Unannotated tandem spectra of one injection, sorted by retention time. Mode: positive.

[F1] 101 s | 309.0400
126.998	7
134.925	4
140.990	4
150.932	6
165.078	5
175.102	27
205.209	4
210.126	4
225.117	5
227.231	7
233.148	65
251.254	19
253.232	25
263.077	4
265.204	29
266.253	17
276.787	5
281.144	15
282.145	7
287.179	18
291.153	100
292.113	26
300.217	40

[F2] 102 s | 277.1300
92.053	29
137.909	31
151.114	36
153.897	29
159.118	42
162.836	30
215.008	31
235.173	100
251.767	30
259.204	40

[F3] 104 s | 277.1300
123.037	6
149.086	12
150.095	8
156.962	11
160.943	4
161.912	7
167.091	9
171.148	8
177.115	7
203.047	100
205.195	9
207.011	13
217.214	18
219.132	8
221.090	15
223.132	10
231.066	35
231.990	23
234.082	14
234.892	13
241.201	46
242.095	18
245.077	12
249.174	31
259.218	63
260.230	77
262.260	17

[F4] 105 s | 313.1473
80.938	3
143.152	4
165.065	13
182.225	13
192.970	4
201.144	5
203.233	4
204.951	81
211.112	18
212.829	4
224.979	6
227.038	7
238.767	3
241.175	6
247.262	6
253.165	6
255.251	7
255.974	7
257.210	2
263.268	4
265.249	4
267.299	28
268.007	8
269.075	12
270.102	4
277.169	9
278.093	13
281.211	3
295.286	100
305.048	6

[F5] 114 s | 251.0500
85.077	2
99.092	12
115.042	2
117.140	31
133.112	3
135.113	12
137.041	12
175.124	100
191.198	6
193.192	11
201.087	2
205.156	16
233.290	86
243.244	6

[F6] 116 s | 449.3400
168.999	8
195.018	4
245.217	10
265.222	5
284.825	7
292.120	14
315.735	5
327.993	13
340.092	5
345.324	5
352.023	4
362.005	9
364.015	5
365.266	4
367.344	13
370.194	3
377.302	11
386.249	5
389.262	6
390.138	7
392.164	17
393.258	66
394.025	11
404.730	15
406.345	8
407.946	19
413.096	14
414.048	6
419.062	7
420.895	9
431.037	78
432.035	100
433.282	23
441.464	12

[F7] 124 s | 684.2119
337.307	2
341.056	11
355.018	15
401.023	2
429.077	100
430.036	3
434.762	6
444.991	4
665.934	8
667.009	8

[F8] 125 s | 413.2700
111.073	20
128.962	9
151.161	17
196.966	6
239.255	5
243.280	6
251.197	4
255.211	27
260.964	11
263.159	14
265.236	7
269.129	20
272.189	5
273.318	8
287.144	9
289.685	16
301.294	30
313.172	21
318.081	4
325.012	5
327.986	19
339.263	5
353.020	14
354.222	11
355.291	9
357.387	5
368.162	5
370.242	11
371.180	8
378.114	6
388.151	14
391.427	16
395.144	100
396.097	55
397.252	8
404.345	48

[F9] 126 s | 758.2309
221.083	2
229.257	5
249.018	6
274.162	4
281.076	100
299.145	5
341.101	15
341.741	4
349.886	10
358.978	3
388.194	5
413.180	2
415.067	6
429.219	65
490.223	5
502.372	18
503.170	96
592.194	4
611.967	3
624.267	9
626.526	2
637.245	2
669.189	4
673.430	3
696.381	2
713.242	12
714.845	5
723.522	2
728.394	4
736.955	2
739.704	4
740.909	14
747.951	3
750.054	4

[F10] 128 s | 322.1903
159.911	6
213.781	8
214.076	9
270.115	7
304.027	100
305.031	14

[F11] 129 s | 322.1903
194.098	3
205.077	7
207.189	3
208.951	5
211.061	6
214.154	4
215.113	2
220.275	4
237.068	4
251.032	5
259.038	4
262.096	22
264.134	6
277.116	100
282.229	4
304.275	46
305.100	10
313.180	64
314.286	7

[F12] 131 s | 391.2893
113.081	32
148.938	91
166.905	18
261.186	18
279.089	100
305.975	2
319.350	2
373.184	6
376.262	2

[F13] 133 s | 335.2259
149.086	56
175.118	3
201.097	2
203.871	5
205.045	100
211.153	3
223.040	62
229.253	5
235.142	2
253.071	3
261.109	10
281.190	4
290.271	3
292.189	3
293.075	4
293.866	4
303.714	5
307.956	6
317.346	27
317.988	6
326.202	5
326.818	6

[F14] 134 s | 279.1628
101.134	3
127.165	2
133.132	2
148.977	28
151.166	3
157.072	2
166.920	26
169.076	2
181.134	2
187.217	2
189.222	7
201.146	4
204.994	100
209.114	4
223.138	5
236.076	3
237.255	4
243.197	13
245.242	3
247.224	4
251.853	3
261.130	27

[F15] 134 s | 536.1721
149.046	43
167.057	19
221.086	8
223.066	11
239.097	6
281.054	39
299.065	100
326.967	3
341.021	5
344.980	17
359.032	17
415.041	45

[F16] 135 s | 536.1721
281.002	20
503.136	42
519.106	100
520.212	3

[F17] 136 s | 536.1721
281.006	25
503.109	38
517.930	5
519.118	100

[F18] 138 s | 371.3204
129.029	28
133.050	4
147.094	19
177.172	3
227.086	2
241.256	22
259.228	85
271.131	3
283.049	3
286.951	3
293.298	2
311.117	6
312.097	3
325.143	3
327.104	2
329.053	2
344.091	2
353.064	15
354.049	18
355.102	100
356.110	4
361.713	4

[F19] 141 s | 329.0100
98.985	100
174.994	25
176.991	12
253.001	4
268.266	2

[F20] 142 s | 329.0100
175.029	12
176.995	6
251.000	51
252.964	100
311.251	9

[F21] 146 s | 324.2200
116.961	100
135.048	87
307.122	91

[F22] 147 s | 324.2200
85.109	3
131.140	3
148.992	4
168.038	4
173.879	5
193.178	6
195.139	7
249.200	4
261.328	12
263.290	15
264.110	13
265.015	7
266.208	3
279.122	70
280.940	31
288.241	7
289.248	12
296.160	7
306.113	100
307.209	14

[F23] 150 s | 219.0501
77.079	5
89.110	3
140.960	100
145.067	13
161.825	6
163.134	6
191.093	2
201.203	21
202.178	8

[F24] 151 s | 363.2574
112.978	3
149.099	21
195.189	2
208.000	5
209.064	2
221.028	3
223.052	3
245.727	6
247.120	100
251.195	2
265.258	10
268.224	3
300.226	6
304.781	4
319.100	13
321.394	7
327.140	3
335.198	3
345.097	23
345.845	6
347.134	4

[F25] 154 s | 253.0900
95.053	8
98.985	49
138.995	26
197.122	11
225.068	33
225.770	10
229.926	100
235.152	10
236.084	53
239.921	15
245.005	10

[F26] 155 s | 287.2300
159.083	2
176.996	100
178.053	3
186.963	7
223.040	5
224.946	10
226.207	7
227.077	6
228.089	2
241.041	3
245.242	3
259.167	4
269.222	28
270.286	5
270.989	4

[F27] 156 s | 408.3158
138.929	8
157.030	9
165.074	16
166.061	9
186.933	9
211.139	6
251.009	11
258.240	10
265.084	10
280.071	5
319.918	9
321.366	8
334.277	4
336.813	16
345.187	15
347.424	19
348.372	17
351.220	10
356.296	21
363.227	100
364.008	30
364.857	13
366.269	15
368.034	17
377.434	20
380.933	16
390.160	74

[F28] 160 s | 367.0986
118.876	2
121.160	2
175.159	4
191.164	3
233.011	2
254.309	3
307.144	3
308.987	100
321.196	2
322.996	5
326.014	6
338.247	6
340.131	33
349.218	14
353.009	3

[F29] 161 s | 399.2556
98.985	8
101.097	17
115.045	5
129.055	7
132.104	6
143.011	20
199.075	100
237.158	6
275.214	5
294.999	6
298.997	6
299.163	16

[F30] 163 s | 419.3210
127.160	100
149.022	24
166.922	10
220.243	8
222.888	9
247.130	4
272.225	26
275.159	89
282.140	50
289.852	12
293.178	78
300.229	15
301.290	12
306.925	4
307.810	8
326.706	38
335.848	14
345.178	11
357.201	15
361.070	46
370.861	13
376.135	11
377.128	49
378.254	7
387.180	9
401.310	68
402.115	52
403.150	41

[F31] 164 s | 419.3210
85.114	20
127.158	95
148.993	17
227.110	8
239.047	10
271.222	12
274.162	11
275.181	59
287.136	27
293.124	54
299.178	10
303.947	7
318.890	10
321.336	16
322.191	6
326.074	17
332.888	16
335.933	6
337.022	8
338.250	12
343.125	8
345.134	7
349.273	26
349.978	13
359.107	14
361.300	15
363.169	24
374.255	21
375.103	8
376.256	18
383.369	28
384.342	10
401.252	100
402.246	48
404.222	40
411.748	33

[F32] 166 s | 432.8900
99.011	3
208.946	9
210.930	13
212.913	3
318.885	9
320.010	3
320.902	100
321.900	3
322.878	81
344.057	2
387.395	6
388.314	2
393.133	2
397.028	7
414.416	10
415.162	17
416.260	9
424.787	5

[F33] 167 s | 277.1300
100.988	73
110.020	73
125.065	72
149.025	100
167.863	66
244.211	65

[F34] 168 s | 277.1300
87.032	9
157.023	12
159.024	7
167.148	7
183.174	34
193.133	5
195.160	7
200.076	10
203.134	87
207.026	13
214.129	6
216.925	12
221.074	52
231.277	29
232.941	5
235.223	16
241.174	8
245.232	6
249.100	6
259.053	100
260.129	36
263.199	8

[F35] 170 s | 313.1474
101.075	3
114.911	10
131.124	5
141.027	5
142.160	6
149.189	6
150.863	8
172.201	9
183.209	19
201.032	4
205.126	39
213.126	21
221.259	4
228.193	8
238.926	7
244.016	3
253.086	3
254.105	4
255.250	5
267.225	10
269.067	3
278.169	8
281.227	6
285.239	8
291.938	15
295.228	100
296.127	13

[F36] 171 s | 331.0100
98.985	100
100.990	3
104.947	3
108.046	58
130.072	3
168.925	2
174.995	14
176.991	20
188.949	3
194.030	2
199.959	3
246.940	3
252.996	4

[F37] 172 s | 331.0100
108.078	7
174.918	2
176.982	6
252.099	3
252.941	100
253.982	8
254.978	56
268.197	2
269.242	2
286.032	6
287.037	3
303.066	2
312.959	11
313.947	11

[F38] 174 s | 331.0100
108.122	7
174.977	5
176.948	12
203.042	5
253.011	100
253.946	4
255.047	64
259.036	3
271.214	2
272.106	3
285.211	5
295.109	3
299.149	3
303.729	2
312.306	3
313.144	19
321.967	5

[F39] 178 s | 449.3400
109.136	5
110.108	5
145.062	9
179.171	24
182.088	13
196.154	6
241.112	15
249.218	5
250.999	6
284.976	9
321.219	12
321.921	7
342.040	5
354.215	7
361.243	5
363.920	7
378.354	13
389.969	15
391.417	21
393.049	77
394.093	11
404.441	19
405.290	23
406.000	18
412.030	9
414.014	7
418.871	17
422.510	5
426.707	13
428.477	23
431.201	73
432.056	100
433.154	39
440.366	11
441.380	28
442.190	5

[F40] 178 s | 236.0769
124.088	65
189.882	54
194.095	37
210.919	41
212.899	100
213.849	48
219.049	41
226.922	29
227.927	64
228.095	29

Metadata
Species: Mus musculus
Mass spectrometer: LTQ Orbitrap Velos
Preparation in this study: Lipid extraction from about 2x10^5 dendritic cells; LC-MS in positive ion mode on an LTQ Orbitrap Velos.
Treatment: West Nile virus wild type (WNV-NY)
Material: dendritic cells
Time: 8 h
Method: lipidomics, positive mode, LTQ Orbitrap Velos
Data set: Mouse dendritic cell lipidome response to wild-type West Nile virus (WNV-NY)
